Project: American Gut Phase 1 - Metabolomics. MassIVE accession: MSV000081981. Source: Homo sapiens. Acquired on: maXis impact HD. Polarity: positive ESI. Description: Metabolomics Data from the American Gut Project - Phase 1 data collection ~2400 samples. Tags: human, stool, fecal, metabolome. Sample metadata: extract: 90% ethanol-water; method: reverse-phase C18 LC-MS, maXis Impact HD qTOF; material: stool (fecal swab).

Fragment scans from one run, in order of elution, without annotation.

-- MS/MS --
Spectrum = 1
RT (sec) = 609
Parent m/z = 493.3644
111.1203/0.130
152.0598/0.099
161.1316/0.119
165.0835/0.094
189.0484/0.094
221.1315/0.079
248.8842/0.079
253.0818/0.099
267.0175/0.096
271.2837/0.119
303.8342/0.113
307.2023/0.076
311.2921/0.261
316.2079/0.094
321.0429/0.082
321.1179/0.079
337.1533/0.079
376.2708/0.085
391.2290/0.079
410.9656/0.130
428.8603/0.096
437.2444/0.113
447.2434/0.094
451.2094/0.091
489.2329/0.096
490.3009/0.190
491.2976/0.096
493.3676/1.000

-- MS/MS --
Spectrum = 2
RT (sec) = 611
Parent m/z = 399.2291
83.0207/0.175
84.0898/0.212
99.0437/0.409
101.0931/0.168
118.9165/0.241
168.0594/0.270
186.9977/0.204
187.1367/0.248
199.0692/0.693
200.0771/0.175
206.8931/0.182
215.1172/0.175
244.8123/0.219
250.2272/0.314
258.8495/0.168
270.9136/0.175
272.9756/0.241
299.1573/1.000
304.9477/0.248
350.8629/0.226
352.8651/0.234
364.7937/0.190
372.2124/0.190
378.0104/0.219
378.2790/0.234
386.2462/0.190
390.3373/0.182
397.3233/0.474

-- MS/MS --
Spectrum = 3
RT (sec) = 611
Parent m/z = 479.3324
85.0999/0.682
98.9825/0.424
115.9686/0.878
133.0899/0.909
148.9838/0.606
158.9689/0.348
212.2360/0.454
214.9929/0.576
223.0583/0.348
226.0405/0.364
237.7948/0.530
246.0539/0.364
256.2636/0.394
267.0767/0.379
267.1551/0.439
305.2500/0.394
312.1385/0.379
330.8864/0.364
366.9456/0.454
413.1629/0.348
418.8873/0.424
423.2458/0.333
430.2833/0.364
447.8159/0.348
459.2839/1.000
460.3027/0.515
476.3112/0.576
477.2844/0.546

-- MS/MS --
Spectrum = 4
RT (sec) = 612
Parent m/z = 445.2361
87.0452/0.058
136.0468/0.052
141.0159/0.049
147.1136/0.049
163.1120/0.072
173.0167/0.049
193.1168/0.054
204.9299/0.054
208.0992/0.072
232.1301/0.061
236.9700/0.063
247.0883/0.056
299.1641/0.043
309.2036/0.054
316.1624/0.052
335.1594/0.038
339.2177/0.040
389.2679/0.063
399.2386/0.094
400.2432/0.110
414.2456/0.076
443.2676/0.103
443.3231/0.437
445.2420/1.000

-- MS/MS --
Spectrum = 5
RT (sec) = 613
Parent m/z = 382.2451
87.0429/1.000
98.9738/0.455
99.9914/0.470
111.0385/0.455
134.9316/0.409
145.0474/0.667
164.0791/0.485
173.0291/0.424
185.1161/0.455
195.1237/0.576
201.1771/0.561
222.9782/0.515
244.9194/0.652
274.1098/0.530
289.0752/0.379
297.2468/0.409
313.8417/0.409
321.1122/0.409
335.2845/0.500
337.2045/0.576
339.9382/0.485
341.2624/0.485
363.3224/0.606
368.2895/0.621
370.7967/0.515
379.7658/0.667
379.9043/0.424
380.2603/0.394

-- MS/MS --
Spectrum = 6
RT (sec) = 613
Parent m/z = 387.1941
90.0607/0.048
111.1121/0.055
119.0856/0.062
177.1153/0.046
183.0613/0.057
190.9017/0.046
220.9375/0.128
221.1446/0.044
230.0298/0.051
238.9210/0.062
238.9427/0.061
239.1462/0.050
269.2390/0.062
269.8393/0.053
287.1388/0.050
308.2082/0.062
309.1324/0.042
332.0454/0.044
337.2081/0.068
341.1945/0.161
342.1960/0.119
346.2167/0.095
356.0840/0.046
367.2809/0.059
371.2275/0.200
372.2495/0.059
385.2620/0.360
387.1991/1.000

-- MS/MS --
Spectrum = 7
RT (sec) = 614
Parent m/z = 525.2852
102.0183/0.042
124.0853/0.038
133.0845/0.097
171.0385/0.039
187.0223/0.036
203.1310/0.055
203.1840/0.058
260.9578/0.036
308.9359/0.057
337.2059/0.047
415.7680/0.037
421.0369/0.039
427.1371/0.042
433.3578/0.040
448.5512/0.043
455.9297/0.047
463.8071/0.036
483.2909/0.045
488.4968/0.037
507.4397/0.039
508.4413/0.074
509.3840/0.039
522.4985/0.050
522.5936/0.211
522.8665/0.060
523.4644/0.047
523.6053/0.176
525.2891/1.000

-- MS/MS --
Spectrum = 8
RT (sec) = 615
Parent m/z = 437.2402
82.9424/0.097
98.9838/1.000
126.9686/0.110
175.0361/0.094
177.1582/0.081
195.1239/0.129
202.8532/0.100
221.0708/0.097
233.9772/0.094
239.1424/0.100
242.1747/0.126
253.1580/0.133
267.1657/0.104
268.0073/0.091
277.1882/0.113
288.0481/0.091
303.1235/0.100
321.1362/0.117
321.2458/0.091
344.8018/0.113
354.9761/0.117
358.2294/0.100
370.1764/0.104
391.3437/0.078
395.2390/0.100
435.0271/0.084
435.2083/0.482
435.2880/0.097

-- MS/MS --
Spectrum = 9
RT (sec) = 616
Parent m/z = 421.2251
85.0937/0.170
134.0886/0.146
145.0703/0.140
146.9801/0.871
148.1187/0.187
161.1315/0.181
169.1959/0.158
195.1180/0.328
203.0452/0.298
205.0961/0.152
211.0736/0.152
217.1225/0.222
221.0524/0.257
226.9526/0.164
253.0543/0.193
265.0091/0.146
290.2623/0.216
290.8272/0.164
317.2340/0.146
317.9548/0.275
321.1438/1.000
322.1390/0.456
351.2178/0.170
365.2673/0.146
377.3224/0.286
407.3353/0.146
419.2317/0.240
419.2862/0.263

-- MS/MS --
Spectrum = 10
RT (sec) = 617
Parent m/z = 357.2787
95.0864/0.152
163.1352/0.157
167.1089/0.157
169.0955/0.131
177.1117/0.172
181.1149/0.146
190.9506/0.157
196.8535/0.177
203.1409/0.131
220.9303/0.192
232.9889/0.162
251.1788/0.157
255.0631/0.182
257.2243/0.162
263.2027/0.177
281.1705/0.192
288.0487/0.177
300.1749/0.177
314.2167/0.217
316.9735/0.152
322.2455/0.167
326.1868/0.450
331.2079/0.197
336.6942/0.152
344.1919/0.182
346.7530/0.187
355.2522/0.627
355.2833/1.000

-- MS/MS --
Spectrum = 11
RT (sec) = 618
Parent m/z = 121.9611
111.0343/1.000

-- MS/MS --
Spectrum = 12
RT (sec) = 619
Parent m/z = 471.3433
89.0579/1.000
95.0844/0.822
133.0827/0.533
144.0675/0.711
167.0877/0.778
171.0150/0.511
205.0931/0.578
207.0538/0.578
231.2176/0.733
237.1339/0.688
276.0981/0.800
283.1708/0.511
302.9288/0.511
312.3037/0.533
336.2232/0.533
365.1236/0.533
380.3386/0.844
384.1864/0.511
409.1908/0.622
425.3225/0.533
426.2242/0.533
427.1862/0.666
427.2596/0.533
437.2004/0.733
439.2833/0.556
449.1953/0.800
453.2029/0.533
469.3085/0.822

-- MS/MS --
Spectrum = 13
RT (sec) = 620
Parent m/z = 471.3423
110.1052/0.543
113.1321/0.343
151.0240/0.400
161.0628/0.357
174.0702/0.314
176.9366/0.414
194.9997/0.300
202.0890/0.371
214.0690/0.386
217.0797/0.457
225.0467/0.386
233.0542/0.357
239.1296/0.357
256.2645/0.343
261.1629/0.371
277.0973/0.657
311.3015/1.000
321.8474/0.500
335.1076/0.400
365.1418/0.671
392.9854/0.371
396.2483/0.300
420.3574/0.514
453.8495/0.329
468.9820/0.514
469.2803/0.514
469.3668/0.457
469.3834/0.643

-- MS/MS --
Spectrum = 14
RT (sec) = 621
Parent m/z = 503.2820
97.1022/0.053
107.9654/0.055
117.1014/0.055
133.0882/0.112
133.9840/0.061
139.0754/0.064
143.0494/0.053
158.9671/0.048
163.0656/0.050
196.8692/0.086
198.0897/0.053
199.0918/0.059
210.1404/0.044
218.9824/0.042
295.1849/0.042
350.3373/0.070
365.1332/0.055
375.0935/0.055
390.8667/0.070
409.1846/0.039
420.7792/0.053
437.2404/0.118
458.2920/0.042
459.2353/0.048
460.9771/0.068
463.1534/0.075
501.3471/0.189
503.2777/1.000

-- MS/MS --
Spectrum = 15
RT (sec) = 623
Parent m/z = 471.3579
140.8997/0.204
162.9272/0.327
164.0357/0.245
185.0720/0.388
189.0457/0.296
196.0812/0.306
213.2217/0.296
235.1233/0.286
251.0125/0.306
255.2063/0.204
257.2437/0.265
271.1481/0.286
278.8881/0.286
280.1039/0.265
284.2684/0.419
287.2584/0.235
311.2929/1.000
313.1976/0.214
320.1928/0.561
321.1243/0.755
339.2125/0.225
353.9277/0.225
359.2469/0.245
365.1502/0.245
425.2833/0.306
466.6637/0.214
468.2360/0.204
468.5467/0.276

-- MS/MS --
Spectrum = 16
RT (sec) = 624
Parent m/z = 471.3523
83.0873/0.515
115.0783/0.397
130.0465/0.515
150.1406/0.647
165.0919/0.529
189.0471/0.441
197.0323/0.382
199.1735/0.456
207.0458/0.382
210.1131/0.721
251.0766/0.397
258.2453/0.426
260.0739/0.544
267.0081/0.441
283.1756/0.397
322.1277/0.426
329.2180/0.456
365.1453/0.397
411.2443/0.441
421.8559/0.529
423.0630/0.544
423.3277/1.000
425.3390/0.397
426.9713/0.397
430.2504/0.397
443.3444/0.456
469.2741/0.853
469.3695/0.691

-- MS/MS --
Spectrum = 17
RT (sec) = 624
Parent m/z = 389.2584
173.0635/0.120
177.1149/0.204
186.0936/0.083
207.0108/0.077
220.9372/0.083
221.1386/0.077
261.1276/0.093
281.1716/0.093
289.1291/0.111
313.6865/0.089
319.0851/0.108
329.1211/0.099
338.2327/0.161
339.7471/0.089
340.9860/0.099
341.2060/0.114
354.2337/0.074
357.2132/0.102
362.0800/0.080
369.2304/0.136
371.1965/0.207
371.2308/0.528
372.2321/0.191
378.2236/0.151
380.7305/0.080
381.1986/0.074
387.1447/0.157
387.2003/1.000

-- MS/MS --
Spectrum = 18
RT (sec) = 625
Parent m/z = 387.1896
83.0748/0.143
89.0584/0.147
90.9752/0.259
103.0394/0.089
108.9745/0.165
133.0851/0.870
155.1108/0.143
163.0979/0.134
163.1451/0.125
190.8468/0.116
207.0336/0.116
221.1327/0.161
230.8635/0.143
288.1631/0.107
313.2111/0.107
320.2014/0.188
327.1738/0.134
341.1974/0.179
343.2173/0.094
357.2707/0.098
368.9897/0.107
369.2347/0.112
371.2286/0.593
372.0323/0.103
372.2245/0.210
373.2219/0.125
385.1547/0.116
385.2576/1.000

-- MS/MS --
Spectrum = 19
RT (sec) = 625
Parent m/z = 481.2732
80.9481/0.148
89.0599/0.443
96.9175/0.175
132.9922/0.188
133.0911/0.336
139.0063/0.208
169.0535/0.148
195.1185/0.175
207.0134/0.181
217.0477/0.148
261.1173/0.181
277.2192/0.222
285.0883/0.175
307.1953/0.195
311.1333/0.181
311.9787/0.148
340.2316/0.269
345.2291/0.175
351.1634/0.161
359.2348/0.242
386.1389/0.154
389.3572/0.195
397.2585/0.181
441.8289/0.168
458.7184/0.188
470.1628/0.181
478.3110/0.195
479.3183/1.000

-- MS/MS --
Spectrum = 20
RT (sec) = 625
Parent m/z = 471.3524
97.1057/0.093
124.9387/0.102
161.0690/0.075
163.0268/0.132
174.0762/0.111
181.0347/0.096
207.9664/0.081
224.0927/0.096
224.9285/0.090
233.0733/0.090
246.9456/0.099
283.1765/0.090
283.2863/0.105
311.2874/0.099
313.0563/0.099
319.0254/0.075
329.7219/0.090
338.2210/0.090
355.7718/0.075
365.1536/0.150
366.1500/0.105
367.1473/0.084
423.3157/0.093
468.1920/0.078
469.2563/0.129
469.3557/0.096
469.3846/0.090
471.3465/1.000

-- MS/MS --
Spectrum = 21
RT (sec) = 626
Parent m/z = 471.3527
148.9841/0.442
189.0455/0.519
191.0754/0.692
203.0506/0.442
206.1700/0.596
210.2437/0.673
211.0849/0.442
219.0943/0.711
251.0780/0.519
265.1485/0.654
277.0936/0.577
303.1538/0.442
304.2393/1.000
311.2948/0.654
318.8915/0.481
335.6707/0.808
337.7364/0.558
349.1400/0.462
353.2283/0.481
357.7172/0.519
365.1541/0.692
407.1047/0.538
423.3127/0.442
455.3569/0.481
468.3005/0.615
468.3343/0.654
469.2027/0.577
469.3232/1.000

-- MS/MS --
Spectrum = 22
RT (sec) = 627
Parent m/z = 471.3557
134.0897/0.423
174.0688/0.705
185.0053/0.282
189.0463/0.808
191.0768/0.487
205.0073/0.346
237.2451/0.295
267.0274/0.308
276.9478/0.385
280.1320/0.372
283.1811/0.346
312.2976/0.308
313.2033/0.256
322.1217/0.308
332.1803/0.282
365.1469/1.000
386.9093/0.410
388.2262/0.474
391.3334/0.244
409.2931/0.231
413.1575/0.231
423.2034/0.218
435.1327/0.231
461.7744/0.295
468.5388/0.295
469.2095/0.256
469.3801/0.269
469.4659/0.423

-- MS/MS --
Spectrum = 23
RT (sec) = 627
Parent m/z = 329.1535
107.9671/0.055
124.0846/0.052
134.0948/0.107
166.1181/0.110
167.0927/0.101
187.2216/0.072
214.9323/0.093
230.9467/0.110
260.1307/0.064
260.9503/0.055
268.2299/0.067
283.1263/0.081
283.1673/0.116
288.2439/0.064
304.8793/0.067
309.7727/0.061
318.7055/0.101
325.8203/0.067
327.1355/0.090
327.1685/0.075
327.2472/0.154
327.3822/0.110
329.1564/1.000

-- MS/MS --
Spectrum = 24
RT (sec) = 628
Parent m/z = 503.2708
107.9658/0.123
132.1003/0.145
155.0527/0.217
157.1038/0.290
162.9975/0.159
202.1152/0.283
215.1228/0.167
248.0975/0.246
273.9513/0.159
291.2332/0.167
312.8452/0.130
320.8709/0.268
326.9468/0.239
337.0944/0.203
355.2446/0.130
397.1566/0.130
437.2322/0.152
455.0531/0.188
455.1780/0.261
457.2752/0.254
457.3400/0.174
458.2939/0.145
481.1010/0.159
489.4206/0.152
500.3636/0.138
500.9013/0.123
501.2807/0.167
501.3716/1.000

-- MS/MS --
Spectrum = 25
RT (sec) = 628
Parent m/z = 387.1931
87.0428/0.294
131.0769/0.244
133.0854/0.202
135.0042/0.235
135.1156/0.319
175.1456/0.210
177.1118/0.277
191.0307/0.210
215.1739/0.403
216.9030/0.160
216.9235/0.160
221.1352/0.210
232.8948/0.277
255.9452/0.277
273.0233/0.185
283.1489/0.235
312.2189/0.176
337.2051/0.395
339.3422/0.160
340.9755/0.176
341.2000/0.546
341.9743/0.244
371.2309/0.630
372.2227/0.143
380.0673/0.261
385.2179/0.185
385.2602/1.000
385.2862/0.942

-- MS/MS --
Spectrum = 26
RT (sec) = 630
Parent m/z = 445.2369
80.9463/0.168
117.0890/0.191
119.9561/0.374
180.0719/0.199
191.1415/0.275
201.0768/0.283
207.1333/0.351
208.0425/0.183
233.1445/0.252
247.0497/0.229
249.1798/0.344
256.1376/0.191
273.0633/0.275
351.0574/0.176
353.6586/0.237
354.2305/0.260
371.1706/0.168
399.2274/0.473
411.9352/0.267
419.8433/0.221
423.8449/0.206
427.7223/0.176
435.7401/0.176
442.2801/0.260
443.1747/0.191
443.2520/0.267
443.2967/1.000
443.3323/0.634
